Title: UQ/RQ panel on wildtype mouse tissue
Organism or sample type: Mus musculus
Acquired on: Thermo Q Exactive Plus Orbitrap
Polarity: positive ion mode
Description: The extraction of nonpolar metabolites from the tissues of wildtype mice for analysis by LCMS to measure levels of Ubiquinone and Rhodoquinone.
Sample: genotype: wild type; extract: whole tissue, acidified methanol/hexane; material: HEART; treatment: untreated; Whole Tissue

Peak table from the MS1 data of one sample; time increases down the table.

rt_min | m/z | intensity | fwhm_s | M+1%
9.34 | 953.789 | 1.2e4 | 1 | -
9.34 | 647.467 | 1.6e4 | 8 | -
9.34 | 699.407 | 1.5e4 | 9 | -
9.34 | 774.577 | 1.3e4 | 3 | -
9.34 | 707.497 | 1.2e4 | 1 | -
9.34 | 967.678 | 1.2e4 | 2 | -
9.35 | 792.551 | 1.4e4 | 2 | -
9.36 | 791.548 | 1.7e4 | 8 | -
9.36 | 929.694 | 1.4e4 | 4 | -
9.36 | 943.724 | 1.3e4 | 2 | -
9.36 | 934.709 | 1.9e4 | 6 | -
9.36 | 899.746 | 1.4e4 | 1 | -
9.36 | 926.707 | 1.3e4 | 7 | -
9.36 | 928.718 | 1.2e4 | 6 | -
9.36 | 845.612 | 1.2e4 | 6 | -
9.36 | 639.411 | 1.4e4 | 5 | -
9.36 | 633.458 | 1.2e4 | 1 | -
9.36 | 640.591 | 1.5e4 | 22 | 59
9.36 | 661.498 | 1.4e4 | 3 | -
9.37 | 915.703 | 1.8e4 | 9 | -
9.37 | 642.503 | 1.6e4 | 2 | -
9.37 | 924.773 | 1.5e4 | 1 | -
9.37 | 810.561 | 1.3e4 | 4 | -
9.37 | 792.570 | 1.2e4 | 2 | -
9.37 | 881.642 | 1.7e4 | 3 | -
9.37 | 949.658 | 1.4e4 | 2 | 68
9.38 | 693.467 | 1.7e4 | 8 | -
9.38 | 727.462 | 1.5e4 | 15 | -
9.38 | 757.453 | 1.3e4 | 2 | -
9.38 | 951.686 | 1.2e4 | 2 | -
9.38 | 967.659 | 1.3e4 | 3 | -
9.38 | 643.364 | 1.2e4 | 1 | -
9.38 | 905.625 | 2.3e4 | 5 | -
9.38 | 863.615 | 2.0e4 | 16 | 54
9.38 | 814.652 | 1.2e4 | 2 | -
9.38 | 787.590 | 1.4e4 | 8 | -
9.39 | 943.713 | 1.3e4 | 5 | -
9.39 | 898.754 | 2.4e4 | 6 | -
9.39 | 928.721 | 1.6e4 | 11 | -
9.39 | 865.674 | 1.6e4 | 7 | -
9.40 | 792.551 | 1.3e4 | 1 | -
9.40 | 621.435 | 2.1e4 | 3 | -
9.41 | 614.485 | 1.6e4 | 5 | -
9.41 | 799.574 | 1.2e4 | 3 | -
9.41 | 836.580 | 1.2e4 | 2 | -
9.41 | 649.440 | 2.3e4 | 13 | -
9.41 | 639.417 | 1.8e4 | 2 | -
9.41 | 905.639 | 1.6e4 | 2 | -
9.41 | 927.718 | 1.5e4 | 3 | -
9.42 | 723.508 | 1.8e4 | 7 | -
9.42 | 786.599 | 1.6e4 | 18 | -
9.42 | 633.449 | 1.4e4 | 2 | -
9.42 | 899.747 | 1.4e4 | 1 | -
9.42 | 710.513 | 1.3e4 | 7 | -
9.43 | 688.525 | 2.2e4 | 30 | -
9.43 | 658.510 | 1.6e4 | 8 | -
9.43 | 792.561 | 1.4e4 | 2 | -
9.43 | 633.460 | 1.2e4 | 1 | -
9.43 | 917.707 | 3.4e4 | 18 | -
9.43 | 861.606 | 2.4e4 | 3 | 68
9.43 | 791.544 | 2.2e4 | 3 | -
9.43 | 898.763 | 2.2e4 | 2 | -
9.43 | 931.680 | 2.0e4 | 5 | -
9.43 | 949.661 | 2.0e4 | 2 | -
9.43 | 801.596 | 1.8e4 | 8 | -
9.43 | 882.672 | 1.8e4 | 1 | -
9.43 | 836.576 | 1.7e4 | 7 | -
9.43 | 810.548 | 1.5e4 | 3 | -
9.43 | 940.752 | 1.5e4 | 4 | -
9.43 | 840.678 | 1.5e4 | 3 | -
9.43 | 846.626 | 1.5e4 | 7 | -
9.43 | 817.595 | 1.4e4 | 8 | -
9.43 | 701.403 | 1.4e4 | 1 | -
9.43 | 743.437 | 1.4e4 | 11 | -
9.43 | 950.651 | 1.3e4 | 3 | -
9.43 | 793.572 | 1.3e4 | 2 | -
9.43 | 926.694 | 1.3e4 | 2 | -
9.43 | 818.599 | 1.2e4 | 4 | -
9.43 | 732.549 | 1.5e4 | 14 | -
9.44 | 861.597 | 1.4e4 | 1 | -
9.44 | 665.462 | 3.1e4 | 25 | -
9.44 | 635.465 | 1.9e4 | 15 | -
9.44 | 889.658 | 1.6e4 | 7 | -
9.44 | 927.718 | 1.5e4 | 1 | -
9.44 | 617.470 | 1.4e4 | 3 | -
9.44 | 704.520 | 1.2e4 | 1 | -
9.45 | 642.511 | 1.8e4 | 28 | -
9.45 | 924.773 | 1.7e4 | 4 | -
9.45 | 683.433 | 1.5e4 | 6 | -
9.45 | 810.561 | 1.5e4 | 1 | -
9.45 | 614.492 | 1.4e4 | 5 | -
9.45 | 887.696 | 1.3e4 | 6 | -
9.45 | 892.699 | 2.0e4 | 2 | -
9.45 | 677.479 | 1.9e4 | 4 | -
9.45 | 788.611 | 1.8e4 | 17 | -
9.45 | 701.412 | 1.4e4 | 7 | -
9.45 | 813.621 | 1.3e4 | 2 | -
9.45 | 702.530 | 1.2e4 | 1 | -
9.45 | 880.614 | 1.3e4 | 2 | -
9.46 | 660.493 | 1.5e4 | 5 | -
9.46 | 661.496 | 1.2e4 | 4 | -
9.46 | 949.643 | 1.4e4 | 1 | -
9.47 | 920.725 | 2.9e4 | 26 | -
9.47 | 908.684 | 2.9e4 | 12 | -
9.47 | 621.429 | 2.3e4 | 2 | -
9.47 | 858.668 | 2.0e4 | 17 | -
9.47 | 857.662 | 1.8e4 | 15 | -
9.47 | 943.719 | 1.7e4 | 8 | -
9.47 | 914.740 | 1.7e4 | 10 | -
9.47 | 841.683 | 1.5e4 | 2 | -
9.47 | 926.714 | 1.4e4 | 2 | -
9.47 | 751.524 | 1.3e4 | 3 | -
9.47 | 946.722 | 1.3e4 | 3 | -
9.47 | 940.739 | 1.3e4 | 2 | -
9.47 | 929.697 | 1.3e4 | 1 | -
9.47 | 949.664 | 1.2e4 | 5 | -
9.47 | 662.734 | 1.2e4 | 2 | -
9.47 | 799.573 | 1.2e4 | 2 | -
9.47 | 832.647 | 1.2e4 | 4 | -
9.47 | 666.458 | 1.2e4 | 23 | -
9.47 | 924.761 | 2.0e4 | 3 | -
9.47 | 840.665 | 1.3e4 | 3 | -
9.47 | 967.655 | 1.2e4 | 2 | -
9.47 | 686.407 | 3.2e4 | 26 | -
9.47 | 870.717 | 2.8e4 | 24 | -
9.47 | 835.570 | 2.7e4 | 12 | -
9.47 | 621.438 | 2.5e4 | 16 | -
9.47 | 774.447 | 1.9e4 | 6 | 33
9.47 | 775.573 | 1.9e4 | 10 | -
9.47 | 951.685 | 1.6e4 | 4 | -
9.47 | 817.445 | 2.3e4 | 1 | -
9.47 | 899.741 | 1.7e4 | 2 | -
9.47 | 865.675 | 1.7e4 | 2 | 78
9.47 | 707.475 | 1.5e4 | 1 | -
9.47 | 753.513 | 1.5e4 | 6 | -
9.47 | 872.742 | 1.4e4 | 2 | -
9.47 | 757.461 | 1.3e4 | 5 | -
9.48 | 880.597 | 1.4e4 | 2 | -
9.48 | 862.605 | 1.2e4 | 5 | -
9.48 | 905.625 | 1.9e4 | 3 | -
9.48 | 889.663 | 1.6e4 | 3 | -
9.48 | 882.663 | 2.0e4 | 3 | -
9.48 | 638.604 | 1.7e4 | 2 | -
9.49 | 871.726 | 2.5e4 | 15 | -
9.49 | 898.761 | 2.4e4 | 2 | -
9.49 | 939.741 | 2.3e4 | 28 | -
9.49 | 892.693 | 2.3e4 | 13 | -
9.49 | 938.728 | 2.2e4 | 23 | -
9.49 | 931.686 | 1.7e4 | 1 | 67
9.49 | 927.702 | 1.6e4 | 3 | -
9.49 | 941.734 | 1.4e4 | 2 | -
9.49 | 699.399 | 1.4e4 | 2 | -
9.49 | 839.650 | 1.3e4 | 2 | -
9.49 | 793.572 | 1.3e4 | 2 | -
9.49 | 817.470 | 2.1e4 | 16 | -
9.49 | 655.381 | 1.9e4 | 8 | -
9.49 | 934.709 | 1.9e4 | 9 | -
9.49 | 841.668 | 1.7e4 | 1 | -
9.49 | 605.529 | 1.6e4 | 2 | -
9.49 | 801.603 | 1.6e4 | 2 | -
9.49 | 611.353 | 1.5e4 | 4 | -
9.49 | 855.651 | 1.4e4 | 3 | -
9.49 | 902.691 | 1.3e4 | 4 | -
9.49 | 707.486 | 1.3e4 | 8 | -
9.49 | 843.695 | 1.2e4 | 1 | -
9.49 | 675.505 | 1.2e4 | 1 | -
9.49 | 810.552 | 1.3e4 | 1 | -
9.49 | 881.638 | 1.6e4 | 1 | -
9.49 | 945.728 | 1.3e4 | 3 | -
9.49 | 792.564 | 1.3e4 | 2 | -
9.49 | 864.630 | 1.2e4 | 5 | -
9.49 | 906.658 | 1.2e4 | 2 | -
9.50 | 882.671 | 1.5e4 | 1 | -
9.50 | 723.512 | 1.8e4 | 11 | 51
9.50 | 730.561 | 1.2e4 | 6 | -
9.50 | 927.724 | 1.7e4 | 1 | -
9.50 | 914.732 | 1.5e4 | 2 | -
9.50 | 792.572 | 1.5e4 | 1 | -
9.50 | 639.420 | 1.4e4 | 2 | -
9.50 | 813.611 | 1.3e4 | 4 | -
9.51 | 638.619 | 1.2e4 | 1 | -
9.51 | 817.446 | 1.9e4 | 2 | -
9.51 | 776.578 | 1.4e4 | 2 | -
9.52 | 619.437 | 1.7e4 | 2 | -
9.52 | 677.477 | 1.5e4 | 2 | -
9.52 | 941.719 | 1.5e4 | 2 | -
9.52 | 882.656 | 1.5e4 | 1 | -
9.52 | 842.677 | 1.4e4 | 2 | -
9.52 | 811.570 | 1.4e4 | 1 | -
9.52 | 837.588 | 1.2e4 | 5 | -
9.52 | 802.595 | 1.2e4 | 6 | -
9.52 | 670.425 | 1.2e4 | 16 | -
9.52 | 727.464 | 1.6e4 | 6 | -
9.52 | 891.701 | 2.7e4 | 2 | -
9.52 | 905.646 | 2.0e4 | 2 | -
9.52 | 605.531 | 1.9e4 | 12 | -
9.52 | 892.685 | 1.7e4 | 2 | -
9.52 | 840.674 | 1.3e4 | 1 | -
9.52 | 810.552 | 1.3e4 | 1 | -
9.52 | 686.402 | 2.9e4 | 1 | -
9.52 | 861.606 | 1.9e4 | 6 | -
9.52 | 931.678 | 1.7e4 | 4 | -
9.52 | 788.612 | 1.4e4 | 9 | -
9.52 | 945.714 | 1.3e4 | 2 | -
9.52 | 929.717 | 1.2e4 | 2 | -
9.53 | 863.618 | 2.4e4 | 17 | -
9.53 | 939.730 | 1.8e4 | 2 | 75
9.53 | 858.665 | 1.6e4 | 3 | -
9.53 | 899.733 | 1.6e4 | 4 | -
9.54 | 748.548 | 1.3e4 | 8 | -
9.54 | 776.565 | 1.4e4 | 2 | -
9.54 | 801.593 | 1.2e4 | 4 | -
9.54 | 891.693 | 3.4e4 | 62 | 65
9.54 | 917.709 | 3.3e4 | 14 | -
9.54 | 881.648 | 2.2e4 | 4 | -
9.54 | 880.614 | 1.8e4 | 2 | -
9.54 | 647.471 | 1.7e4 | 9 | 66
9.54 | 788.605 | 1.6e4 | 1 | -
9.54 | 949.656 | 1.6e4 | 1 | -
9.54 | 619.428 | 1.5e4 | 2 | -
9.54 | 810.566 | 1.5e4 | 6 | -
9.54 | 889.649 | 1.5e4 | 1 | 73
9.54 | 814.656 | 1.5e4 | 2 | 51
9.54 | 792.549 | 1.4e4 | 2 | -
9.54 | 906.625 | 1.2e4 | 1 | -
9.54 | 813.627 | 1.2e4 | 2 | -
9.55 | 632.647 | 2.0e4 | 20 | -
9.55 | 927.710 | 2.0e4 | 2 | -
9.55 | 951.683 | 1.6e4 | 5 | -
9.55 | 841.682 | 1.6e4 | 5 | -
9.55 | 753.507 | 1.5e4 | 2 | -
9.55 | 787.599 | 1.4e4 | 7 | -
9.55 | 638.618 | 1.6e4 | 2 | -
9.55 | 721.499 | 1.2e4 | 7 | -
9.55 | 773.446 | 2.7e4 | 1 | -
9.55 | 649.444 | 2.0e4 | 16 | -
9.55 | 792.568 | 1.6e4 | 4 | -
9.55 | 926.712 | 1.3e4 | 3 | -
9.56 | 666.637 | 1.4e4 | 10 | -
9.56 | 791.547 | 1.8e4 | 12 | -
9.56 | 886.706 | 1.8e4 | 3 | -
9.56 | 899.749 | 1.4e4 | 1 | -
9.56 | 814.646 | 1.3e4 | 5 | -
9.56 | 945.721 | 1.2e4 | 1 | -
9.57 | 660.494 | 1.5e4 | 10 | -
9.57 | 658.510 | 1.5e4 | 12 | -
9.57 | 701.412 | 1.4e4 | 2 | -
9.57 | 683.439 | 1.3e4 | 2 | -
9.57 | 967.682 | 1.2e4 | 2 | -
9.57 | 845.614 | 1.2e4 | 5 | -
9.57 | 750.525 | 1.7e4 | 6 | -
9.57 | 751.524 | 1.5e4 | 11 | -
9.57 | 639.421 | 1.3e4 | 2 | -
9.57 | 887.690 | 1.2e4 | 1 | -
9.58 | 621.428 | 1.8e4 | 1 | -
9.58 | 899.735 | 1.5e4 | 1 | -
9.58 | 941.725 | 1.4e4 | 7 | -
9.59 | 915.712 | 1.7e4 | 5 | -
9.59 | 865.674 | 1.7e4 | 3 | -
9.59 | 889.656 | 1.6e4 | 3 | -
9.59 | 626.398 | 1.5e4 | 7 | -
9.59 | 619.430 | 1.5e4 | 7 | -
9.59 | 927.705 | 1.3e4 | 1 | -
9.59 | 887.704 | 1.5e4 | 4 | -
9.59 | 814.657 | 1.3e4 | 2 | -
9.59 | 686.409 | 2.7e4 | 6 | -
9.59 | 713.451 | 2.0e4 | 1 | -
9.59 | 693.471 | 1.6e4 | 8 | -
9.59 | 638.616 | 1.5e4 | 3 | -
9.59 | 953.729 | 1.2e4 | 3 | -
9.60 | 881.643 | 1.6e4 | 2 | -
9.60 | 927.728 | 1.3e4 | 2 | -
9.60 | 801.597 | 1.6e4 | 7 | -
9.60 | 787.596 | 1.4e4 | 5 | -
9.61 | 928.718 | 1.3e4 | 2 | -
9.62 | 880.616 | 1.5e4 | 2 | -
9.62 | 943.712 | 1.4e4 | 3 | 81
9.62 | 898.752 | 3.1e4 | 15 | -
9.62 | 918.708 | 2.0e4 | 28 | -
9.62 | 924.776 | 1.5e4 | 6 | -
9.62 | 934.699 | 1.5e4 | 4 | -
9.62 | 882.665 | 1.4e4 | 3 | -
9.62 | 753.512 | 1.2e4 | 2 | -
9.62 | 737.551 | 2.4e4 | 18 | -
9.62 | 614.487 | 1.6e4 | 9 | -
9.62 | 949.655 | 1.2e4 | 4 | -
9.63 | 775.573 | 1.5e4 | 5 | -
9.63 | 857.669 | 1.3e4 | 2 | -
9.63 | 889.651 | 1.4e4 | 3 | -
9.63 | 723.512 | 1.7e4 | 5 | -
9.63 | 638.604 | 1.6e4 | 3 | -
9.63 | 661.497 | 1.3e4 | 6 | -
9.63 | 886.703 | 1.9e4 | 7 | -
9.63 | 905.630 | 1.7e4 | 4 | -
9.63 | 914.735 | 1.5e4 | 8 | -
9.64 | 752.512 | 2.4e4 | 5 | -
9.64 | 677.483 | 1.5e4 | 3 | -
9.64 | 928.722 | 1.3e4 | 4 | -
9.64 | 819.593 | 1.6e4 | 9 | -
9.64 | 753.502 | 1.2e4 | 2 | -
9.65 | 666.641 | 1.4e4 | 6 | -
9.65 | 924.762 | 1.3e4 | 2 | -
9.65 | 841.681 | 1.8e4 | 2 | -
9.65 | 793.570 | 1.5e4 | 11 | -
9.65 | 908.678 | 2.1e4 | 2 | -
9.65 | 881.644 | 1.9e4 | 3 | -
9.65 | 865.684 | 1.8e4 | 5 | -
9.65 | 925.720 | 1.7e4 | 3 | -
9.65 | 817.470 | 1.7e4 | 5 | -
9.65 | 931.687 | 1.7e4 | 7 | -
9.65 | 861.609 | 1.5e4 | 5 | -
9.65 | 880.600 | 1.5e4 | 2 | -
9.65 | 699.408 | 1.5e4 | 9 | 38
9.66 | 858.668 | 1.6e4 | 11 | -
9.66 | 915.703 | 1.4e4 | 1 | -
9.66 | 836.572 | 1.3e4 | 4 | -
9.66 | 645.505 | 1.2e4 | 1 | -
9.66 | 837.590 | 1.2e4 | 6 | -
9.66 | 791.540 | 1.5e4 | 1 | -
9.66 | 943.722 | 1.3e4 | 3 | -
9.66 | 753.511 | 1.3e4 | 2 | -
9.66 | 721.496 | 1.3e4 | 8 | -
9.66 | 899.730 | 1.2e4 | 2 | -
9.66 | 635.459 | 1.6e4 | 2 | -
9.66 | 750.524 | 1.3e4 | 3 | -
9.66 | 661.504 | 1.2e4 | 1 | -
9.67 | 732.551 | 1.5e4 | 5 | -
9.67 | 683.441 | 1.4e4 | 2 | -
9.67 | 882.667 | 1.9e4 | 5 | -
9.67 | 727.463 | 1.4e4 | 6 | -
9.67 | 611.620 | 1.3e4 | 5 | -
9.67 | 887.712 | 1.2e4 | 2 | -
9.67 | 686.417 | 1.8e4 | 1 | -
9.67 | 915.714 | 1.6e4 | 3 | -
9.67 | 677.476 | 1.5e4 | 1 | -
9.67 | 639.410 | 1.2e4 | 2 | -
9.68 | 866.685 | 1.2e4 | 4 | -
9.68 | 891.693 | 2.8e4 | 3 | 63
9.68 | 857.661 | 1.4e4 | 8 | -
9.68 | 941.718 | 1.2e4 | 1 | -
9.68 | 923.774 | 2.6e4 | 5 | -
9.68 | 610.613 | 2.4e4 | 19 | -
9.68 | 679.480 | 2.2e4 | 19 | -
9.69 | 949.664 | 1.3e4 | 1 | -
9.69 | 951.683 | 1.3e4 | 2 | -
9.69 | 716.548 | 1.2e4 | 3 | -
9.69 | 924.752 | 1.2e4 | 1 | -
9.69 | 767.535 | 1.3e4 | 2 | -
9.70 | 723.506 | 2.0e4 | 2 | -
9.70 | 713.452 | 1.7e4 | 3 | -
9.70 | 608.387 | 1.7e4 | 1 | -
9.70 | 613.345 | 1.3e4 | 1 | -
9.70 | 610.628 | 2.4e4 | 1 | -
9.70 | 798.530 | 2.2e4 | 1 | -
9.70 | 652.439 | 1.8e4 | 1 | 50
9.70 | 892.689 | 1.5e4 | 1 | -
9.70 | 650.434 | 1.4e4 | 2 | -
9.70 | 814.534 | 2.3e4 | 2 | 76
9.71 | 748.522 | 3.0e4 | 2 | -
9.71 | 871.459 | 2.8e4 | 5 | -
9.71 | 750.534 | 2.6e4 | 2 | -
9.71 | 746.560 | 2.3e4 | 1 | -
9.71 | 735.570 | 2.0e4 | 1 | -
9.71 | 825.457 | 1.9e4 | 1 | -
9.71 | 638.655 | 1.7e4 | 2 | -
9.71 | 885.437 | 1.6e4 | 1 | -
9.71 | 785.592 | 1.5e4 | 2 | -
9.71 | 839.648 | 1.5e4 | 3 | -
9.71 | 862.489 | 1.4e4 | 1 | -
9.71 | 801.476 | 1.3e4 | 5 | -
9.71 | 724.525 | 1.2e4 | 3 | -
9.71 | 851.473 | 3.4e4 | 2 | 58
9.71 | 887.453 | 2.3e4 | 1 | -
9.71 | 774.555 | 2.2e4 | 1 | -
9.71 | 730.573 | 2.1e4 | 3 | -
9.71 | 928.787 | 1.8e4 | 1 | -
9.71 | 692.919 | 1.2e4 | 2 | -
9.71 | 814.671 | 2.7e4 | 2 | -
9.71 | 845.699 | 2.6e4 | 1 | -
9.71 | 676.683 | 2.5e4 | 2 | -
9.71 | 835.496 | 2.4e4 | 3 | -
9.71 | 606.786 | 2.3e4 | 2 | -
9.71 | 809.597 | 2.2e4 | 3 | -
9.71 | 649.670 | 2.1e4 | 1 | -
9.71 | 647.678 | 2.0e4 | 2 | -
9.71 | 832.483 | 1.8e4 | 4 | -
9.71 | 760.451 | 1.7e4 | 5 | 67
9.71 | 688.714 | 1.5e4 | 1 | -
9.71 | 921.734 | 1.3e4 | 1 | -
9.71 | 738.507 | 1.2e4 | 2 | -
9.71 | 850.468 | 3.1e4 | 6 | -
9.71 | 889.497 | 2.1e4 | 1 | -
9.71 | 678.690 | 2.0e4 | 2 | -
9.71 | 890.513 | 2.0e4 | 2 | -
9.71 | 891.529 | 1.9e4 | 1 | -
9.71 | 834.624 | 1.7e4 | 1 | -
9.71 | 611.722 | 1.5e4 | 3 | -
9.71 | 927.531 | 1.4e4 | 2 | -
9.71 | 879.628 | 1.4e4 | 1 | -
9.71 | 661.708 | 1.4e4 | 1 | -
